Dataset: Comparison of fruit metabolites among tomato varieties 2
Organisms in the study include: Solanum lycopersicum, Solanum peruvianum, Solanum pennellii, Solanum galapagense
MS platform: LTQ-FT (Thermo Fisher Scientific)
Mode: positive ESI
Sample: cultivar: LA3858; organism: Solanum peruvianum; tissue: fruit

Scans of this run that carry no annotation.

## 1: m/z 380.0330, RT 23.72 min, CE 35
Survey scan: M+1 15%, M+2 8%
{"data": [[311.9378, 999]]}

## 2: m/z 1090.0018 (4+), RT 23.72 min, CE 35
{"data": [[1032.7961, 76], [1045.5403, 78], [1047.8381, 50], [1049.4442, 99], [1052.1045, 98], [1054.1583, 108], [1056.6637, 257], [1061.0386, 288], [1288.3403, 55], [1303.2463, 40], [1318.5275, 40], [1353.7679, 76], [1359.5254, 99], [1360.3843, 34], [1364.7279, 64], [1365.6017, 49], [1367.3649, 34], [1370.5076, 120], [1371.3566, 80], [1375.4786, 43], [1376.1434, 95], [1376.8744, 528], [1380.4850, 49], [1402.7479, 61], [1408.0502, 58], [1408.9257, 106], [1414.2496, 999], [1415.2333, 95]]}

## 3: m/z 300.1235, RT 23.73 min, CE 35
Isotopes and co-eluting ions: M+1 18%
{"data": [[147.0410, 999], [163.0255, 151]]}

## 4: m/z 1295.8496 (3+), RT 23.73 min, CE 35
{"data": [[1081.7008, 127], [1127.4353, 162], [1148.9199, 120], [1154.3573, 283], [1159.7748, 186], [1160.5559, 279], [1166.3563, 401], [1198.8060, 216], [1204.8062, 157], [1232.0959, 155], [1245.0305, 231], [1250.9788, 271], [1257.0308, 999], [1257.6826, 165], [1263.9333, 115], [1272.3843, 285], [1274.7019, 297], [1278.4481, 125], [1369.8859, 132], [1535.0707, 117], [1583.1742, 197], [1592.2955, 316], [1641.9701, 195], [1650.5571, 378], [1728.2883, 147], [1746.4855, 138], [1754.8873, 166], [1842.9850, 148]]}

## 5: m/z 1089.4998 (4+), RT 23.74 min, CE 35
{"data": [[1027.9937, 86], [1042.5586, 43], [1044.6975, 89], [1049.2289, 77], [1051.9673, 79], [1053.5779, 180], [1056.3953, 199], [1060.3076, 81], [1060.9458, 97], [1323.9902, 58], [1338.4438, 101], [1342.0858, 49], [1353.3962, 73], [1357.3143, 74], [1359.3615, 65], [1361.2571, 50], [1370.2960, 206], [1374.3937, 53], [1375.9135, 320], [1376.6454, 128], [1380.6541, 81], [1389.7848, 48], [1402.4769, 122], [1404.8536, 57], [1407.9469, 282], [1408.6492, 75], [1413.3265, 91], [1413.9462, 999]]}

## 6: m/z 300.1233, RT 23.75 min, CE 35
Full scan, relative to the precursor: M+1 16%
{"data": [[147.0300, 999], [163.0809, 121]]}

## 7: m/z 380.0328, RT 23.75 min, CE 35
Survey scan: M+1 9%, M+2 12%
{"data": [[311.9334, 999]]}

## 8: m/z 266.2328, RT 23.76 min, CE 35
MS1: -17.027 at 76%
{"data": [[138.0906, 24], [166.0854, 39], [166.9856, 64], [173.9479, 65], [195.1591, 22], [201.9779, 425], [202.9934, 23], [220.2305, 27], [222.1586, 20], [222.9789, 48], [238.0288, 999], [239.0402, 35], [249.2039, 123], [251.0402, 23], [257.8392, 129]]}

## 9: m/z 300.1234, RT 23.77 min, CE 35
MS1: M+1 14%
{"data": [[147.0350, 999], [163.1451, 90]]}

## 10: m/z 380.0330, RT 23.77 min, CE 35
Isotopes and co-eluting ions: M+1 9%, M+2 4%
{"data": [[311.9749, 999]]}

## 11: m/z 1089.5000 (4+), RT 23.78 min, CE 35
{"data": [[983.1211, 38], [1004.2395, 37], [1020.9834, 34], [1047.4576, 54], [1049.4136, 166], [1051.6970, 88], [1053.6729, 207], [1056.2878, 274], [1060.6564, 219], [1271.3751, 32], [1299.1229, 40], [1323.9467, 50], [1336.4735, 32], [1347.0461, 34], [1353.9254, 83], [1359.6392, 156], [1360.8304, 45], [1364.8986, 31], [1366.6677, 35], [1370.4261, 203], [1376.1447, 412], [1396.0781, 75], [1401.9899, 37], [1407.5096, 88], [1408.1362, 219], [1409.0378, 29], [1413.8942, 999], [1414.8939, 32]]}

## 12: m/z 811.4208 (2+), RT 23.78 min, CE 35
{"data": [[308.3374, 23], [538.3111, 23], [666.1949, 111], [666.9572, 28], [679.8007, 73], [680.4876, 414], [681.5620, 21], [723.0593, 91], [728.0723, 57], [736.9597, 999], [737.8846, 58], [788.5329, 178], [793.7159, 62], [801.8854, 34], [994.3688, 20], [995.5298, 28], [1065.4988, 29], [1066.4568, 58], [1067.4836, 20], [1164.5767, 67], [1165.5165, 150], [1166.4556, 35], [1221.4937, 29], [1222.5339, 79], [1223.5864, 23]]}

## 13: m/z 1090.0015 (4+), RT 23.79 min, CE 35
{"data": [[1020.2220, 85], [1021.4331, 41], [1028.8231, 56], [1049.6290, 69], [1052.1309, 151], [1054.0742, 184], [1056.7200, 286], [1061.0713, 305], [1311.3700, 40], [1323.6984, 53], [1332.6904, 46], [1343.0287, 58], [1347.9028, 86], [1349.9009, 53], [1353.9156, 45], [1359.5016, 40], [1360.2448, 83], [1360.9784, 48], [1365.4537, 64], [1367.3157, 86], [1370.8937, 302], [1376.4519, 504], [1377.2122, 59], [1402.8986, 47], [1408.1552, 108], [1408.8502, 125], [1413.9514, 331], [1414.5905, 999]]}

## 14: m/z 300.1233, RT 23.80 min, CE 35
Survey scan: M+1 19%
{"data": [[147.0214, 999], [163.0329, 70]]}

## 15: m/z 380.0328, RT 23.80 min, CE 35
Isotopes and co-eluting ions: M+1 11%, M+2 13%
{"data": [[311.9374, 999]]}

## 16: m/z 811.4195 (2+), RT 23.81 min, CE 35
{"data": [[456.1609, 23], [665.8228, 32], [666.4802, 123], [680.2545, 510], [681.0556, 111], [722.8043, 138], [723.5429, 27], [727.8335, 27], [728.4941, 39], [736.7994, 999], [737.6036, 224], [788.4626, 236], [792.9092, 21], [793.7143, 109], [802.0822, 35], [994.3829, 30], [995.4572, 29], [1065.4796, 35], [1066.5168, 74], [1164.5452, 90], [1165.4995, 154], [1166.5188, 46], [1221.4867, 33], [1222.4838, 76], [1223.5398, 23]]}

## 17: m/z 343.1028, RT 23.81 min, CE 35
{"data": [[123.0368, 25], [130.0636, 22], [140.1212, 91], [163.1236, 218], [181.0866, 47], [222.2312, 83], [254.1283, 999], [274.9973, 95], [296.8302, 40], [311.0849, 36], [315.7657, 27], [325.2688, 599], [326.2394, 27]]}

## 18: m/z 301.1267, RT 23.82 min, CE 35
{"data": [[147.0690, 988], [148.0565, 999], [163.0969, 56], [164.1432, 76]]}

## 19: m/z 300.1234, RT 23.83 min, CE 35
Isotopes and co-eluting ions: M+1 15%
{"data": [[147.0870, 999], [163.0440, 54]]}

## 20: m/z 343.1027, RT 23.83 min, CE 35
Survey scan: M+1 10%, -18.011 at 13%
{"data": [[163.0841, 440], [181.1000, 137], [222.1512, 59], [254.2310, 486], [275.0415, 77], [297.1600, 21], [307.3776, 20], [308.2432, 22], [324.4024, 214], [325.0529, 999], [326.1306, 47]]}

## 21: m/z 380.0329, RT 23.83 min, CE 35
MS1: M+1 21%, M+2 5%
{"data": [[311.9330, 999]]}

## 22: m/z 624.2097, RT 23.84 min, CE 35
{"data": [[300.1747, 999], [316.1409, 53], [325.0292, 44], [462.1829, 69], [606.1533, 30]]}

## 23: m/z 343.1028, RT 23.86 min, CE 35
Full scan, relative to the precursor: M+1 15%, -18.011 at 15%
{"data": [[163.0925, 253], [180.9702, 100], [222.1289, 69], [224.0777, 42], [254.1651, 312], [280.1049, 24], [308.0902, 53], [311.1372, 60], [314.3046, 23], [315.1805, 33], [315.9003, 24], [324.9866, 999], [326.0019, 35], [326.8879, 21], [334.9001, 31]]}

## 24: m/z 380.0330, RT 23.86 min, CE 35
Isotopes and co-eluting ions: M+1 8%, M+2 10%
{"data": [[311.9254, 999]]}

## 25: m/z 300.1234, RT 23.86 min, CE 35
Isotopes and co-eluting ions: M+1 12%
{"data": [[147.0558, 999], [163.0967, 60]]}

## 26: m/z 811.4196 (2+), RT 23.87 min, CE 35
{"data": [[308.2996, 31], [666.2973, 99], [667.0955, 35], [680.2215, 485], [680.9631, 140], [722.7712, 111], [723.3845, 49], [727.7364, 40], [728.5114, 47], [736.8317, 999], [737.5351, 255], [788.5006, 193], [793.6574, 95], [794.4424, 24], [994.5359, 24], [995.4847, 36], [1065.3362, 33], [1066.4094, 67], [1137.5491, 21], [1164.5076, 91], [1165.5137, 191], [1166.4899, 39], [1221.4333, 30], [1222.5894, 93]]}

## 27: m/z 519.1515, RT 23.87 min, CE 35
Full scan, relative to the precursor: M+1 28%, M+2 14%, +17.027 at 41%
{"data": [[176.8660, 90], [207.1387, 79], [208.0623, 72], [273.0193, 99], [303.1025, 68], [307.9888, 85], [323.9917, 186], [325.1214, 223], [339.0409, 124], [343.3553, 68], [356.1841, 90], [356.9228, 107], [379.2868, 212], [380.3387, 232], [394.8781, 228], [398.1949, 440], [428.8253, 85], [430.7026, 101], [457.2712, 88], [458.3734, 427], [459.3508, 274], [461.1978, 90], [474.1600, 68], [483.0324, 122], [484.8922, 105], [500.2430, 545], [501.0839, 999], [509.4748, 258]]}

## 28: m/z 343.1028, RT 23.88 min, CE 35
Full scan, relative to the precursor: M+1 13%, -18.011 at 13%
{"data": [[161.1525, 26], [163.0878, 197], [179.2281, 36], [199.1959, 42], [238.1748, 29], [254.2131, 137], [261.1016, 42], [275.0734, 99], [279.2501, 47], [301.0484, 34], [306.7659, 24], [308.2661, 58], [313.6661, 74], [316.3423, 43], [325.1841, 999], [326.3376, 37], [330.8830, 21], [333.8217, 31], [334.9719, 100]]}

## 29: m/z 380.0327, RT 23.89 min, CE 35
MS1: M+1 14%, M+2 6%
{"data": [[311.9113, 999]]}

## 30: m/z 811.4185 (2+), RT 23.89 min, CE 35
{"data": [[308.2256, 23], [665.8369, 35], [666.5049, 77], [680.3765, 438], [681.3472, 32], [722.8442, 116], [723.4766, 37], [728.1707, 40], [736.9185, 999], [737.9064, 34], [788.2735, 163], [788.9592, 63], [793.7468, 72], [794.6213, 21], [802.0367, 24], [995.4931, 30], [1065.5157, 36], [1066.4858, 54], [1164.6418, 72], [1165.5485, 136], [1166.5188, 46], [1221.4884, 29], [1222.5798, 64], [1223.6274, 30]]}

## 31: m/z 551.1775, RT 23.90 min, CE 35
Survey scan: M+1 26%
{"data": [[175.1126, 109], [207.1763, 999], [224.9902, 29], [351.0524, 76], [368.2542, 46], [369.0701, 375]]}

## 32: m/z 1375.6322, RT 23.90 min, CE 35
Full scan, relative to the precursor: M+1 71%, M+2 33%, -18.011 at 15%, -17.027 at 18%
{"data": [[678.0664, 625], [851.5371, 999], [1015.0146, 260], [1212.4999, 185], [1315.2749, 599]]}

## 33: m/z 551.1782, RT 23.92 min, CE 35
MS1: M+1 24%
{"data": [[175.0646, 81], [207.1205, 999], [225.0818, 30], [351.0574, 44], [368.9196, 330]]}

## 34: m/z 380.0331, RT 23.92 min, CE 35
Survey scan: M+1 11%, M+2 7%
{"data": [[311.9597, 999]]}

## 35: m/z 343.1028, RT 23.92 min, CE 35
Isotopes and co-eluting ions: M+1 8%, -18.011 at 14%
{"data": [[162.9338, 256], [181.1262, 154], [221.1197, 53], [222.1960, 34], [228.9080, 46], [238.0834, 59], [254.1390, 166], [258.9308, 42], [262.2363, 21], [274.9330, 172], [282.3262, 44], [283.2411, 33], [287.2813, 26], [298.3260, 27], [301.9785, 54], [307.2014, 74], [307.9702, 34], [313.2992, 79], [314.0082, 72], [315.0497, 94], [316.0509, 57], [321.7266, 27], [325.2821, 999], [326.3142, 54], [328.8677, 22], [333.8773, 62]]}

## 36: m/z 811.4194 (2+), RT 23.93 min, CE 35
{"data": [[666.2136, 101], [666.9196, 27], [680.3651, 507], [681.3342, 33], [722.3909, 34], [723.0073, 133], [727.7988, 47], [728.5768, 35], [736.9210, 999], [737.9993, 48], [788.5089, 162], [793.5777, 74], [794.6407, 29], [802.2097, 29], [994.4881, 21], [995.5686, 32], [1065.4266, 30], [1066.4205, 53], [1164.5634, 53], [1165.5530, 139], [1166.5360, 40], [1221.5656, 30], [1222.4835, 60], [1223.3813, 22]]}

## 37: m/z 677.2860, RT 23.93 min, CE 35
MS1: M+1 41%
{"data": [[253.1701, 107], [305.2420, 157], [316.2684, 73], [330.2018, 199], [335.2131, 84], [338.0342, 106], [339.3118, 82], [345.2804, 75], [394.4452, 100], [395.0532, 100], [411.3157, 96], [462.2308, 127], [490.3412, 104], [501.3944, 105], [513.8486, 121], [532.9045, 120], [577.6778, 93], [582.7211, 74], [585.6898, 77], [599.2361, 132], [617.4769, 81], [630.9036, 123], [646.9705, 198], [656.0104, 96], [656.9172, 102], [659.1400, 999], [659.7740, 376], [660.9321, 306]]}

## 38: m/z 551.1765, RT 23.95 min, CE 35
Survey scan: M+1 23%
{"data": [[175.0742, 83], [207.0630, 999], [225.0435, 24], [324.3699, 27], [351.2795, 59], [368.4151, 65], [369.1467, 247]]}

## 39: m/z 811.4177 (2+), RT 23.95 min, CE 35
{"data": [[308.2251, 30], [666.2020, 113], [666.9400, 50], [671.6396, 25], [680.2653, 624], [680.9597, 200], [722.7676, 153], [723.4744, 58], [728.0691, 71], [728.9125, 25], [736.7386, 999], [737.4164, 486], [788.5363, 195], [789.4349, 27], [793.7344, 111], [794.7495, 31], [802.0490, 47], [994.4236, 27], [995.4287, 38], [996.5095, 21], [1065.3833, 36], [1066.4596, 109], [1164.5408, 99], [1165.5498, 210], [1166.4856, 73], [1221.4991, 42], [1222.4811, 77], [1223.4934, 41]]}

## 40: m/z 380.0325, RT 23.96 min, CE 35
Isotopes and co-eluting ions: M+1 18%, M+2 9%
{"data": [[311.9033, 999]]}

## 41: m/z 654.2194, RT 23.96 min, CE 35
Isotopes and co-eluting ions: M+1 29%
{"data": [[316.1903, 675], [330.2013, 999], [338.8915, 41], [492.1892, 60], [592.7309, 29], [593.4280, 140], [594.5078, 48]]}

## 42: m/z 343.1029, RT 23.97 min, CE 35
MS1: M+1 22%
{"data": [[163.1510, 112], [165.1536, 39], [177.1693, 49], [202.9632, 38], [218.2386, 24], [222.2152, 40], [227.1727, 52], [238.0765, 53], [247.1506, 24], [254.0934, 164], [262.1146, 59], [272.9718, 34], [274.1714, 50], [275.0335, 162], [280.1541, 28], [281.1013, 31], [283.1602, 27], [297.1714, 66], [298.0990, 25], [299.3195, 57], [300.1165, 29], [306.7059, 89], [307.8322, 24], [311.1994, 25], [315.1318, 148], [319.1093, 44], [325.2308, 999], [326.2269, 83]]}

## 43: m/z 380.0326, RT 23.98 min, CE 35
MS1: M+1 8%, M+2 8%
{"data": [[311.9104, 999]]}

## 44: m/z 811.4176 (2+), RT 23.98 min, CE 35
{"data": [[439.1796, 24], [666.2169, 143], [666.9254, 62], [680.2213, 557], [680.9725, 151], [682.5647, 24], [722.8089, 138], [723.4401, 51], [728.0341, 91], [736.7842, 999], [737.5589, 376], [788.4125, 227], [789.0894, 93], [793.6075, 81], [794.4528, 41], [801.9557, 29], [802.5772, 30], [994.4827, 38], [995.4929, 25], [1065.4814, 33], [1066.4988, 68], [1067.5601, 31], [1164.4318, 119], [1165.5602, 190], [1166.6064, 61], [1221.6469, 68], [1222.5128, 88], [1223.6219, 31]]}

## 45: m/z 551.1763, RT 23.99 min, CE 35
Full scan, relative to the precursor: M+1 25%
{"data": [[175.1703, 94], [207.0854, 999], [324.2393, 59], [351.1340, 62], [368.8592, 379], [389.8069, 20], [438.1894, 34], [470.2626, 21], [496.8749, 24], [506.0004, 24], [514.8917, 26], [532.2636, 29], [533.3167, 47], [534.5260, 21]]}

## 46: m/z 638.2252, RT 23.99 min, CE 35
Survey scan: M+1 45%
{"data": [[284.1353, 123], [314.1479, 999], [330.2311, 21], [476.1687, 121], [577.3082, 33], [620.2879, 24]]}

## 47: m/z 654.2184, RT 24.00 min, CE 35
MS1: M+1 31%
{"data": [[316.2241, 126], [330.1877, 999], [492.0941, 47], [592.5491, 20], [593.4296, 131], [594.4250, 32]]}

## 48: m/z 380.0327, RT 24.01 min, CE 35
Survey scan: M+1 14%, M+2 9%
{"data": [[311.9761, 999]]}

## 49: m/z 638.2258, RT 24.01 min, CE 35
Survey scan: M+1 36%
{"data": [[284.3135, 42], [314.1422, 999], [325.2057, 20], [476.1687, 74], [620.1945, 35]]}

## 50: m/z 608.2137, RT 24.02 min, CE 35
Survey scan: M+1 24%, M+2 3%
{"data": [[284.1920, 999], [324.8275, 25], [363.2842, 20], [395.2953, 335], [396.3210, 103], [397.3494, 21], [446.2545, 61], [448.2814, 47]]}

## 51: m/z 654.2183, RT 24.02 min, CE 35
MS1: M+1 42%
{"data": [[316.0538, 78], [324.9433, 26], [330.0883, 999], [492.0971, 53], [593.3934, 120]]}
